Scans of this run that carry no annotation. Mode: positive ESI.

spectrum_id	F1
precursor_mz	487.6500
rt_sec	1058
264.162; 0.23
265.202; 0.28
305.086; 0.43
420.757; 0.19
426.483; 0.18
429.292; 1.00
441.103; 0.27
469.282; 0.38
471.182; 0.23
485.426; 0.54

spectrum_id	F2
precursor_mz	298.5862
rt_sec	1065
100.016; 0.06
124.990; 0.35
208.022; 0.58
237.021; 0.27
254.030; 0.86
268.147; 1.00
274.306; 0.32
279.085; 0.92
281.022; 0.48
282.301; 0.31

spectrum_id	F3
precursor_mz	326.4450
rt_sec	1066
184.156; 0.11
186.233; 1.00
187.175; 0.12
265.085; 0.07
271.140; 0.14
303.052; 0.04
308.110; 0.04
324.401; 0.10

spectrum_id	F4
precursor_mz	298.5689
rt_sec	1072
112.999; 0.44
142.990; 1.00
156.991; 0.47
180.053; 0.47
214.084; 0.57
247.116; 0.55
269.241; 0.43
270.241; 0.48
280.094; 0.78
296.071; 0.96

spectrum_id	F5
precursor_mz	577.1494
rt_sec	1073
393.111; 0.09
437.165; 0.08
447.228; 0.07
455.352; 0.12
532.298; 0.10
557.663; 0.08
559.234; 0.14
560.246; 0.39
560.453; 0.11
575.341; 1.00

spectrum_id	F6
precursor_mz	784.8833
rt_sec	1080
467.312; 0.50
502.292; 0.73
626.741; 0.47
656.306; 0.53
703.383; 0.58
722.401; 0.47
763.293; 0.57
763.775; 0.56
765.586; 0.45
781.528; 1.00

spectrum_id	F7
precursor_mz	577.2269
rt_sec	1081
265.209; 0.16
313.162; 0.11
321.986; 0.11
555.193; 0.10
557.089; 0.11
558.316; 0.18
559.305; 0.15
560.201; 0.55
560.422; 0.12
575.342; 1.00

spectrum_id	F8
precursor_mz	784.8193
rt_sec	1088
502.317; 0.60
537.493; 0.58
559.960; 0.58
578.428; 0.53
600.446; 0.54
703.377; 0.83
722.369; 0.73
738.836; 0.63
766.676; 1.00
767.257; 0.62

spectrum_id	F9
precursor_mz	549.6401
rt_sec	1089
311.114; 0.64
470.227; 0.58
505.367; 0.55
507.911; 0.52
527.353; 0.54
529.291; 0.66
530.557; 0.94
531.876; 1.00
532.479; 0.75
533.464; 0.58

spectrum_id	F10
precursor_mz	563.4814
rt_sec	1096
238.116; 0.47
251.215; 0.47
518.094; 0.69
536.210; 0.50
539.671; 0.63
544.184; 1.00
545.100; 0.69
547.900; 0.43
554.214; 0.58
561.430; 0.50

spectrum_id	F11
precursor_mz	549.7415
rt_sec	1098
237.232; 0.73
393.240; 0.88
436.179; 0.73
445.189; 0.80
469.147; 0.93
475.452; 0.76
530.856; 0.84
531.135; 1.00
534.250; 0.74
540.143; 0.76

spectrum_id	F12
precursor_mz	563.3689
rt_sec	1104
469.375; 0.77
493.158; 0.83
504.927; 0.64
517.685; 0.61
538.879; 0.95
539.288; 1.00
540.551; 0.57
542.590; 0.57
543.676; 0.60
561.335; 0.93

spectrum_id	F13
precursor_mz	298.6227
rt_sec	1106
198.025; 0.64
199.857; 0.27
220.147; 0.28
255.040; 0.43
275.764; 0.38
276.826; 0.27
279.190; 1.00
279.747; 0.46
280.092; 0.84
281.880; 0.68

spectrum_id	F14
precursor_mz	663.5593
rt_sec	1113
495.277; 0.15
496.262; 0.09
543.344; 1.00
544.305; 0.29
551.301; 0.30
552.302; 0.14
607.319; 0.44
608.273; 0.12
623.929; 0.08
647.253; 0.06

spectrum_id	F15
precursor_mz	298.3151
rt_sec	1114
178.978; 0.36
199.793; 0.45
200.028; 0.38
229.897; 0.53
235.054; 0.36
255.158; 0.37
273.781; 0.39
279.134; 1.00
280.247; 0.51
287.084; 0.33

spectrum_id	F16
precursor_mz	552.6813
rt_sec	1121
359.849; 0.23
361.871; 1.00
455.232; 0.33
491.240; 0.25
491.675; 0.15
493.031; 0.31
497.412; 0.18
506.737; 0.19
523.836; 0.19
530.217; 0.19

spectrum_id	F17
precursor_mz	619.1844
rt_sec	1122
499.343; 1.00
500.295; 0.24
536.624; 0.07
539.270; 0.11
574.126; 0.07
574.557; 0.08
595.139; 0.07
596.583; 0.08
599.734; 0.07
601.318; 0.10

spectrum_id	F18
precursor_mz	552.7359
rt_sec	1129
361.829; 1.00
455.198; 0.36
490.798; 0.29
491.925; 0.19
492.988; 0.42
493.392; 0.23
493.684; 0.28
494.761; 0.21
523.141; 0.20
523.556; 0.31

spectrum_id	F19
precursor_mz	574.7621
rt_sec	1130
455.328; 0.73
456.337; 0.24
513.706; 0.44
514.107; 0.16
514.702; 0.27
527.695; 1.00
528.732; 0.22
538.198; 0.21
546.191; 0.17
555.155; 0.14

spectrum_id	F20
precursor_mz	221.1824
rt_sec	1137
122.073; 0.51
145.835; 0.66
146.959; 0.62
177.029; 0.62
178.987; 0.67
191.135; 0.60
195.866; 0.49
199.991; 0.47
202.997; 0.56
219.107; 1.00

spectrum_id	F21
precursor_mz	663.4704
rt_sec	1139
495.249; 0.39
496.227; 0.34
543.359; 0.21
549.238; 0.17
551.278; 1.00
552.284; 0.38
584.374; 0.10
607.377; 0.82
608.350; 0.21
637.676; 0.10

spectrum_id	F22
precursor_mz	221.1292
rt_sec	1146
111.107; 0.25
159.115; 0.32
165.022; 0.38
193.028; 1.00
194.834; 0.35
200.891; 0.31
201.834; 0.47
202.909; 0.56
203.871; 0.25
204.927; 0.34

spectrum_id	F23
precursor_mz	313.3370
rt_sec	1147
123.152; 0.67
136.933; 0.74
227.101; 0.41
237.141; 0.62
239.139; 0.34
243.203; 0.54
254.969; 0.37
257.208; 0.71
277.189; 0.99
295.174; 1.00

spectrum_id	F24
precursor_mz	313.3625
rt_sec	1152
109.079; 0.35
111.063; 0.34
137.118; 0.29
210.866; 0.32
255.139; 0.34
257.288; 1.00
271.104; 0.41
272.806; 0.38
294.178; 0.44
295.201; 0.37

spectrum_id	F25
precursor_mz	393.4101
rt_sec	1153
148.963; 0.11
241.143; 0.12
248.272; 0.13
267.044; 0.19
268.180; 1.00
335.137; 0.26
375.362; 0.19
376.295; 0.11
378.080; 0.14
390.913; 0.12

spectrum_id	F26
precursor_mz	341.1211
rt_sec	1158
109.042; 0.43
175.053; 0.41
243.140; 1.00
247.056; 0.73
265.234; 0.42
285.209; 0.42
311.237; 0.37
318.796; 0.41
321.133; 0.70
322.127; 0.58

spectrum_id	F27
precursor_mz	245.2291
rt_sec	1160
120.127; 0.47
173.017; 0.54
201.031; 0.40
209.115; 0.40
215.107; 1.00
217.044; 0.32
222.063; 0.23
224.990; 0.44
227.159; 0.43
237.990; 0.21

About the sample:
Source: Fungi
MS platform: amaZon X
Preparation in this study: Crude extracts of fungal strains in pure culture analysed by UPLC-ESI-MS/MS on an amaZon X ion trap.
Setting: root endosphere isolate
Material: crude extract of pure fungal culture
Method: UPLC-ESI-MS/MS, amaZon X
Data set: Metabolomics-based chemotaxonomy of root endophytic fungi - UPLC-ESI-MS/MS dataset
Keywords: Endophytes, Fungi
